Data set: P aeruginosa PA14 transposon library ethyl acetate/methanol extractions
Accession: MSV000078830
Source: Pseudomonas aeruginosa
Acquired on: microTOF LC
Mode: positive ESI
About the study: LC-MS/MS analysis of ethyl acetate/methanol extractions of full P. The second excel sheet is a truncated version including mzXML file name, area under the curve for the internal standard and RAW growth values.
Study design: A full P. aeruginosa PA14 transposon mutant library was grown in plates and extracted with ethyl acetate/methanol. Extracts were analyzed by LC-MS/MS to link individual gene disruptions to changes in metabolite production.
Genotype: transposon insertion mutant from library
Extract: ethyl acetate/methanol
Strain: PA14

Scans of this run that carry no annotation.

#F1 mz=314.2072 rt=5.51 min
[130.998|44 146.059|45 174.053|53 175.063|100 188.071|70 189.069|31 244.134|34 296.333|47 297.344|40 312.195|44]

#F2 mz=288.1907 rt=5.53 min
[146.062|10 147.070|5 174.051|6 175.061|34 186.054|33 187.051|8 188.072|15 189.079|6 286.180|41 288.194|100]

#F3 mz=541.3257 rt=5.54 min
[211.133|45 225.149|16 263.047|12 305.126|13 343.170|16 357.186|36 371.205|16 395.275|77 396.275|13 541.333|100]

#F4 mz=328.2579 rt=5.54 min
[159.065|16 172.071|26 184.077|15 185.083|26 209.082|20 227.098|11 245.104|12 249.129|13 326.246|56 328.262|100]

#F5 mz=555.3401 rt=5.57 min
[169.044|18 187.055|15 211.131|58 357.189|62 385.230|18 407.276|51 408.278|27 409.293|40 553.333|100 555.347|60]

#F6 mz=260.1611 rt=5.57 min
[147.066|25 172.074|6 175.065|53 176.069|10 186.060|19 188.082|6 189.073|16 202.084|7 258.148|6 260.164|100]

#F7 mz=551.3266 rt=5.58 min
[173.014|10 211.131|41 245.102|10 263.045|15 271.122|10 305.128|11 357.188|60 358.190|10 407.279|100 408.284|14]

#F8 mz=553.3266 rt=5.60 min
[169.050|17 211.132|73 229.139|11 263.039|9 357.188|100 358.194|14 407.277|88 408.277|23 409.178|15 409.296|27]

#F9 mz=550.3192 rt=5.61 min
[185.008|37 199.168|20 203.025|14 211.132|40 245.034|34 271.124|20 305.134|22 357.190|76 373.157|15 407.272|100]

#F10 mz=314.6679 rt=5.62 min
[146.064|31 174.053|36 175.067|100 186.054|45 188.074|38 189.080|39 201.089|32 202.084|55 273.149|27 296.334|34]

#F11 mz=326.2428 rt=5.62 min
[159.069|91 172.078|100 184.076|56 185.085|82 203.088|32 241.082|32 245.103|95 263.109|66 271.123|43 273.136|39]

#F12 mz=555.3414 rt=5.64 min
[187.056|20 211.131|80 237.147|30 239.161|21 357.190|100 385.215|31 407.272|50 409.291|100 410.298|50 553.338|59]

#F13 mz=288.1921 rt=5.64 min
[147.068|11 158.070|3 175.063|49 176.063|7 186.056|30 187.060|3 188.070|14 189.077|4 286.180|42 288.196|100]

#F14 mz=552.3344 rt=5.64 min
[158.996|27 187.052|51 211.133|84 239.161|37 263.037|36 357.185|100 383.203|34 385.221|31 407.273|68 409.296|55]

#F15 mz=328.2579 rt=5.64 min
[159.072|32 161.012|14 172.073|47 221.102|25 227.092|27 229.110|23 231.123|22 273.133|38 326.252|18 328.258|100]

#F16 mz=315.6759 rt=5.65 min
[146.055|30 174.053|17 175.065|100 186.055|39 188.071|17 189.084|21 200.069|15 214.091|16 245.106|22 255.146|20]

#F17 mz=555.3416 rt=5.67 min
[211.131|41 313.094|22 357.183|43 358.205|15 409.292|58 410.296|23 411.201|15 437.219|14 553.339|24 555.349|100]

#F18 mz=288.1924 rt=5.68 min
[146.063|6 147.071|5 174.059|5 175.062|37 186.053|39 188.067|10 189.080|9 201.075|6 286.182|49 288.195|100]

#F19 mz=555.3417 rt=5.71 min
[158.988|11 185.008|12 211.129|88 239.163|23 357.187|100 358.193|20 385.222|38 409.296|89 410.296|19 553.347|14]

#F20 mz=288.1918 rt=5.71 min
[146.060|8 147.067|16 162.057|6 175.064|100 186.054|80 187.061|20 188.072|32 189.086|6 198.083|9 286.181|98]

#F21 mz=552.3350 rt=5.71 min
[211.133|55 245.038|35 245.113|19 273.135|18 317.129|20 357.191|100 385.215|19 407.284|21 409.290|93 425.256|23]

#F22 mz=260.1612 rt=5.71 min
[146.057|15 147.068|14 159.076|9 175.062|26 176.069|7 186.051|11 187.061|6 188.073|16 258.152|14 260.164|100]

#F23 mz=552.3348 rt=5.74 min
[181.154|26 203.025|17 211.132|36 239.162|18 357.193|59 385.214|31 407.268|17 409.292|100 411.223|19 425.259|24]

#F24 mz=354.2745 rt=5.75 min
[159.069|16 172.074|22 173.077|9 186.090|6 188.993|3 200.105|3 270.187|3 271.088|3 321.091|3 354.278|100]

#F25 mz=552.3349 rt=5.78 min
[211.133|74 245.035|24 263.050|26 273.139|32 287.124|25 357.190|100 385.216|37 391.158|32 409.294|60 443.267|27]

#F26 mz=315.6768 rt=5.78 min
[146.060|99 174.053|85 175.064|100 176.074|53 188.071|47 200.096|42 212.110|50 225.057|39 271.109|42 272.202|42]

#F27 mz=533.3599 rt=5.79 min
[109.099|6 121.103|8 135.118|13 153.127|100 154.130|11 163.147|53 171.138|25 181.159|52 199.168|26 217.181|7]

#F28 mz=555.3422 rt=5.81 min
[187.055|5 211.129|26 239.163|10 263.044|6 357.192|24 358.190|9 385.220|11 409.292|54 410.294|8 555.349|100]

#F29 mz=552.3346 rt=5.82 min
[153.131|15 181.156|22 185.009|22 211.131|86 239.158|17 273.135|23 357.187|55 385.215|21 409.291|100 443.276|43]

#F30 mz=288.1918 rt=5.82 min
[130.061|7 146.060|18 147.072|9 175.065|76 176.065|23 186.057|40 188.071|23 201.080|8 202.085|10 286.180|100]

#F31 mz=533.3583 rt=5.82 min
[107.084|9 135.116|24 153.127|100 163.147|66 164.147|10 171.138|53 181.158|57 182.163|10 199.169|49 200.169|7]

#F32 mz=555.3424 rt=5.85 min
[211.130|43 239.167|9 240.168|9 305.130|16 357.189|62 358.179|12 385.220|20 409.291|64 410.293|27 555.350|100]

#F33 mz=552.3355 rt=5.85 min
[163.147|44 169.048|23 211.132|77 227.088|32 239.162|23 245.042|23 255.126|22 286.180|32 357.185|64 409.293|100]

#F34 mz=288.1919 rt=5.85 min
[146.061|23 147.065|13 158.057|11 172.074|15 175.063|100 176.067|14 185.078|11 186.055|97 188.069|53 286.180|90]

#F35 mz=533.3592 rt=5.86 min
[111.080|23 125.091|10 135.117|12 153.126|100 163.146|87 171.137|45 181.158|55 199.170|61 200.171|12 259.153|12]

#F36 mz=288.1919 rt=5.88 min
[146.062|9 159.065|5 175.065|31 186.054|21 187.057|6 188.071|11 189.071|9 202.088|6 286.178|39 288.196|100]

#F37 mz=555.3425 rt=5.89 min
[169.043|15 211.129|65 239.162|20 272.201|19 286.173|16 357.186|44 409.290|40 410.299|17 537.350|31 555.347|100]

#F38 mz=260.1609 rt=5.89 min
[146.057|16 147.073|32 159.065|25 162.056|29 175.059|100 186.055|15 187.055|18 188.064|15 200.104|15 216.101|17]

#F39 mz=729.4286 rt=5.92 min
[127.110|16 239.179|14 315.107|80 316.107|27 437.321|100 438.321|27 531.271|29 559.170|18 583.373|40 584.371|19]

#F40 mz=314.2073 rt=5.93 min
[174.053|46 175.060|84 186.057|73 188.068|100 189.075|39 190.080|66 200.068|71 277.124|38 296.324|52 312.187|54]

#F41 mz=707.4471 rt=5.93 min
[103.034|11 163.150|34 181.156|59 191.175|12 199.169|100 200.173|21 209.187|20 217.178|22 239.097|21 257.106|18]

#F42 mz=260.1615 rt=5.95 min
[147.067|26 159.065|23 163.830|10 172.065|13 175.065|76 176.069|22 186.065|28 188.067|15 258.142|11 260.164|100]

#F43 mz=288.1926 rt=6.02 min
[146.061|9 147.068|11 159.070|13 175.061|51 186.056|27 187.058|13 188.068|12 189.069|7 286.180|53 288.194|100]

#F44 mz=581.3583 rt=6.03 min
[211.128|13 271.192|12 304.108|12 314.217|12 325.180|14 357.188|32 386.205|17 435.312|38 501.317|11 581.364|100]

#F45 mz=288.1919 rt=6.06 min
[146.058|26 147.065|31 159.068|26 174.052|11 175.062|100 186.057|91 188.072|38 201.079|15 202.086|14 286.182|87]

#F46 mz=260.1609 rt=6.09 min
[146.064|13 147.064|18 148.067|7 159.066|11 172.082|9 174.053|8 175.062|74 176.063|8 186.086|8 260.165|100]

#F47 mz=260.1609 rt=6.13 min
[93.058|9 98.972|8 146.073|8 147.068|7 159.064|7 171.063|8 175.064|49 188.072|22 200.068|8 260.164|100]

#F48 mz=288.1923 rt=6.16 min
[146.058|11 147.065|16 175.064|63 176.064|10 186.057|50 187.065|12 188.070|25 200.069|11 202.086|15 286.178|100]

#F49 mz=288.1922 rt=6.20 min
[147.067|25 174.051|7 175.062|66 176.066|7 186.053|18 188.069|22 201.080|7 214.082|7 286.181|41 288.195|100]

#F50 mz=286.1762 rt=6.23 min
[146.061|11 158.057|14 159.068|17 174.051|25 175.062|100 186.055|77 187.065|15 188.073|65 198.090|15 202.081|21]

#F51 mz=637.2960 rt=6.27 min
[147.115|10 337.025|46 393.088|46 394.095|10 469.112|10 525.178|43 526.181|12 581.242|100 582.250|24 637.304|17]

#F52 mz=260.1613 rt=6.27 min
[130.062|8 147.070|15 159.069|10 172.079|7 175.065|48 176.063|11 186.055|22 188.073|7 202.085|13 260.164|100]

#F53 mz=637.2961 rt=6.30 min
[239.047|24 260.993|12 337.022|73 338.031|14 393.087|62 469.116|31 525.180|52 581.243|100 582.239|57 637.302|34]

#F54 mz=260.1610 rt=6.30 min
[120.032|6 146.059|10 147.060|9 158.065|5 159.071|7 175.062|55 186.060|7 188.073|5 189.067|5 260.164|100]

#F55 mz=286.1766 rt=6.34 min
[146.059|14 158.057|10 159.068|8 172.074|7 175.063|64 186.054|68 188.068|23 189.080|11 198.085|8 286.181|100]

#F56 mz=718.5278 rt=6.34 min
[85.095|9 135.110|9 239.249|11 282.283|13 313.359|8 321.284|7 379.160|8 577.513|100 578.521|25 579.512|12]

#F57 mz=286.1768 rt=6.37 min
[146.057|19 147.068|14 159.068|12 175.062|59 186.056|40 187.057|17 188.073|24 200.070|10 202.084|12 286.179|100]

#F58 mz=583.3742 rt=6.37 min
[169.045|7 174.053|6 187.054|6 239.160|36 240.164|15 270.198|6 385.217|31 437.322|56 438.325|11 583.381|100]

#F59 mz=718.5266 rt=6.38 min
[107.084|8 121.103|12 239.238|12 253.124|8 265.249|25 407.203|8 577.518|100 578.525|42 579.521|22 663.009|7]

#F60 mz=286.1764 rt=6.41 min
[146.063|28 147.065|19 159.071|20 174.056|16 175.064|98 176.065|22 184.077|30 186.056|100 187.055|29 188.069|31]

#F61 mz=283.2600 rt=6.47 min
[79.056|34 83.083|21 91.052|22 97.098|20 146.070|22 174.055|42 175.062|44 186.054|100 188.064|22 228.165|23]

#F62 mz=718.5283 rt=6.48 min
[109.095|6 121.096|9 239.234|8 265.256|16 282.285|6 313.273|8 339.273|8 577.516|100 578.525|26 579.528|13]

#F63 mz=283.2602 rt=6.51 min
[69.062|16 81.069|16 97.067|29 146.057|15 154.028|17 175.060|37 186.054|100 188.066|33 200.069|29 226.081|15]

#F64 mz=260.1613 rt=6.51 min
[133.049|4 146.060|10 147.069|14 174.063|6 175.061|37 176.066|15 188.077|11 189.074|6 258.158|8 260.163|100]

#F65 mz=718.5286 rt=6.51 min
[109.099|11 137.131|7 190.881|7 302.066|6 308.289|11 339.289|13 415.151|6 577.516|100 578.521|30 579.524|7]

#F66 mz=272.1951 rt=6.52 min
[130.066|11 159.067|44 160.067|14 172.074|27 173.082|11 184.075|22 185.083|11 188.073|7 270.186|25 272.198|100]

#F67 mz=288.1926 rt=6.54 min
[146.063|9 147.064|5 175.062|45 176.066|17 186.055|52 187.056|8 188.075|14 201.078|7 286.180|66 288.196|100]

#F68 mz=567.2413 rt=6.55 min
[139.111|7 153.127|8 213.178|6 247.238|25 265.253|37 266.256|6 283.276|7 294.059|100 295.069|14 567.248|33]

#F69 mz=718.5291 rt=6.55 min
[125.127|6 139.116|5 239.235|26 265.249|20 282.284|8 314.274|11 339.288|6 577.517|100 578.519|38 579.530|13]

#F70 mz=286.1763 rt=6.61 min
[147.066|16 158.058|16 159.062|18 172.077|13 175.063|68 186.055|100 187.056|18 188.068|25 202.077|11 214.091|13]

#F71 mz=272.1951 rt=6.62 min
[90.052|28 159.068|100 172.076|76 173.078|31 174.061|46 175.062|22 184.074|53 186.056|43 200.095|22 270.175|90]

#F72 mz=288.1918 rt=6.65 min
[146.060|11 147.065|11 159.063|8 175.062|36 186.054|52 188.070|22 200.075|9 202.086|9 286.180|48 288.196|100]

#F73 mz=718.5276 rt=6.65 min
[85.095|9 137.134|11 239.230|11 265.250|16 282.272|17 313.269|14 406.327|8 577.518|100 577.802|10 578.521|29]

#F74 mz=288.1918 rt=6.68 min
[146.061|20 159.067|30 160.067|13 175.062|100 176.065|21 184.077|13 186.056|57 188.069|29 189.078|12 286.180|93]

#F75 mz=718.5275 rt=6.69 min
[95.080|6 97.098|6 239.243|14 265.253|7 282.273|11 308.300|8 313.270|11 577.515|100 578.521|55 579.519|8]

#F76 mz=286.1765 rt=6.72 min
[146.057|21 147.064|24 159.067|21 174.047|15 175.063|91 176.067|15 186.055|100 187.055|15 188.070|15 200.071|14]

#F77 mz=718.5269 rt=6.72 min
[79.050|8 83.085|15 163.143|9 165.167|8 265.254|19 282.273|15 339.282|11 577.513|100 578.520|36 579.533|15]

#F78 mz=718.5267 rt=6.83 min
[111.111|8 147.090|11 239.235|30 282.280|10 308.286|13 383.291|9 480.291|8 577.514|100 578.521|25 579.532|11]

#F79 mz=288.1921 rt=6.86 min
[146.060|11 175.063|100 176.063|14 186.055|69 187.058|20 188.069|33 189.078|11 200.070|11 202.091|14 286.179|96]

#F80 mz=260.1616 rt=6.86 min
[130.061|5 147.062|8 159.062|6 170.056|4 175.062|64 176.067|5 188.072|16 198.092|4 200.100|4 260.164|100]

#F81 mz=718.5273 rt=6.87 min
[85.101|6 95.085|13 125.134|8 239.234|14 265.252|20 282.283|8 339.289|12 577.512|100 578.518|25 579.525|12]

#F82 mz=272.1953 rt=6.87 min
[146.057|24 159.070|87 160.074|42 172.071|35 175.063|100 184.076|59 185.080|27 186.087|58 267.197|22 270.181|55]

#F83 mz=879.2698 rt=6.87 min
[116.051|5 128.140|5 172.113|24 471.104|100 472.107|21 473.101|46 474.102|6]

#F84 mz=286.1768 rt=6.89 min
[158.061|9 174.052|11 175.064|55 186.054|78 187.057|9 188.070|32 198.090|9 202.086|9 214.117|15 286.179|100]

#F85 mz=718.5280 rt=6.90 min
[83.085|9 99.112|9 111.112|14 153.048|9 239.239|9 240.238|9 282.283|15 339.284|9 577.516|100 578.519|37]

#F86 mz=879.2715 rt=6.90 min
[116.053|6 172.114|24 174.111|6 471.103|100 472.108|29 473.100|49 474.102|8]

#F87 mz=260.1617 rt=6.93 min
[146.061|5 147.065|11 159.065|6 174.061|5 175.063|58 176.066|6 186.054|9 188.071|6 258.138|7 260.165|100]

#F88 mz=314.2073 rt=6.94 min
[146.065|56 147.071|50 160.075|31 175.064|100 177.076|40 188.070|69 196.077|30 260.064|46 296.334|38 312.199|35]

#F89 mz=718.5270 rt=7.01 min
[109.099|13 133.984|8 239.234|25 240.231|6 248.239|6 265.270|11 340.295|10 577.516|100 578.518|22 579.533|6]

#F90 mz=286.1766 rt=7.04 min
[146.059|12 158.057|11 175.062|75 184.078|11 186.056|89 187.054|18 188.070|25 198.086|10 202.087|13 286.180|100]

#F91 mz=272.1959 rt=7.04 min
[159.070|83 172.074|76 173.080|32 184.071|100 185.083|34 186.048|27 187.092|22 188.070|20 270.184|100 270.301|18]

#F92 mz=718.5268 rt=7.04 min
[85.095|9 95.083|10 239.238|16 240.251|8 265.253|15 308.290|15 313.274|17 459.362|8 577.519|100 578.524|46]

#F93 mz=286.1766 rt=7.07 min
[146.063|9 172.077|7 174.054|13 175.061|64 176.065|8 184.074|13 186.055|71 187.060|19 189.077|14 286.180|100]

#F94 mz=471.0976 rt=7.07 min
[116.056|17 129.145|9 170.098|10 172.114|100 173.116|10 183.081|11 210.072|13 269.024|11 360.264|11 471.102|12]

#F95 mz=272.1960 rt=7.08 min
[65.044|8 159.067|34 160.069|11 168.077|15 172.072|23 173.079|13 175.060|17 184.075|54 185.085|27 270.188|100]

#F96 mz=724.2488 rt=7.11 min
[335.038|6 415.095|6 627.167|8 667.195|19 668.192|7 669.198|11 683.234|100 684.236|24 685.231|43 686.234|14]

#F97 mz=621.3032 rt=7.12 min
[215.140|39 223.050|100 241.064|35 271.212|46 279.115|88 286.189|44 335.174|30 453.123|56 509.177|76 510.186|24]

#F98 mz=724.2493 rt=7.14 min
[359.038|9 399.065|8 667.196|11 669.205|8 683.233|100 684.242|31 685.234|41 686.218|12 721.365|8 722.362|8]

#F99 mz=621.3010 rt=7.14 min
[215.137|20 223.052|48 224.055|18 271.205|26 279.114|100 335.180|22 453.116|38 454.123|22 509.187|63 565.241|16]

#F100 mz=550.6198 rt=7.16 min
[204.037|8 270.207|9 286.181|22 298.352|17 363.258|7 382.266|11 393.290|8 407.266|7 548.818|10 550.625|100]

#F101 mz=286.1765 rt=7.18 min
[146.062|19 172.075|5 174.053|12 175.061|67 184.074|9 186.055|75 187.054|8 188.072|22 189.074|6 286.180|100]

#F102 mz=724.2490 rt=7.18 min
[361.044|6 377.064|5 381.070|6 415.109|5 627.179|5 667.200|13 683.233|100 684.231|23 685.231|30 686.239|8]

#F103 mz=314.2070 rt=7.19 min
[146.060|25 159.069|53 161.044|21 175.062|100 184.076|29 186.059|22 188.072|57 216.101|24 312.201|35 312.331|23]

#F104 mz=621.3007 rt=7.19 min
[143.083|11 239.037|11 253.093|10 260.159|14 283.216|10 286.178|100 287.187|15 288.193|12 509.190|12 618.436|13]

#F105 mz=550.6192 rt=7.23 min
[85.101|52 211.145|60 224.168|54 270.192|73 286.184|62 298.351|100 313.179|73 407.280|54 511.291|94 548.460|88]

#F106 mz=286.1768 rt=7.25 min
[146.063|11 147.068|7 175.062|72 176.068|11 186.056|54 187.062|11 188.072|24 198.089|8 202.087|7 286.179|100]

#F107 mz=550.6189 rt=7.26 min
[66.996|7 127.038|6 149.053|6 210.081|6 272.190|6 298.349|16 299.358|6 547.394|7 547.519|6 550.625|100]

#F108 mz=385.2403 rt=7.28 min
[102.012|8 118.972|9 126.034|5 160.994|52 162.990|5 273.120|100 274.122|22 275.120|11 385.244|55]

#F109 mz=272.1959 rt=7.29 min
[159.068|50 172.078|13 173.075|9 175.065|9 184.074|42 185.077|17 186.090|8 188.079|6 270.186|60 272.198|100]

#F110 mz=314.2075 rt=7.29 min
[146.062|11 159.068|11 174.052|17 175.062|16 176.069|17 186.054|15 188.069|20 189.073|17 312.200|11 314.210|100]

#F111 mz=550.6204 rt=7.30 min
[130.153|6 214.147|7 255.156|5 286.175|10 289.200|6 298.346|24 323.149|5 367.118|5 379.160|9 550.622|100]

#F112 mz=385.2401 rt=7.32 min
[102.010|16 104.006|7 126.037|16 160.992|68 162.991|7 273.120|100 274.118|8 275.120|15 382.270|14 385.242|27]

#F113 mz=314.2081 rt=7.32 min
[147.065|9 174.037|8 175.062|44 176.063|6 186.059|5 188.069|25 215.132|5 226.090|5 312.195|11 314.208|100]

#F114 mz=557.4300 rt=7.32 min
[105.062|51 139.063|65 172.082|60 263.139|60 279.133|82 288.193|100 302.172|58 403.442|51 555.367|53 555.873|53]

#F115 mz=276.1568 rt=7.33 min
[132.042|11 159.068|20 160.074|10 169.973|13 175.064|61 186.077|11 190.071|12 256.144|10 274.178|100 276.159|11]

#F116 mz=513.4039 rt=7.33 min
[128.139|42 172.114|100 210.072|41 249.164|39 260.173|63 288.193|37 395.277|42 465.392|37 471.102|34 493.385|34]

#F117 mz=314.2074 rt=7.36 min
[133.086|7 144.038|6 146.059|10 147.068|14 159.066|10 175.062|54 186.066|10 188.068|20 312.320|7 314.211|100]

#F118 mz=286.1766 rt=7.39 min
[146.060|28 147.066|17 159.069|13 162.057|12 174.056|14 175.064|90 176.072|14 186.056|100 187.056|16 188.070|40]
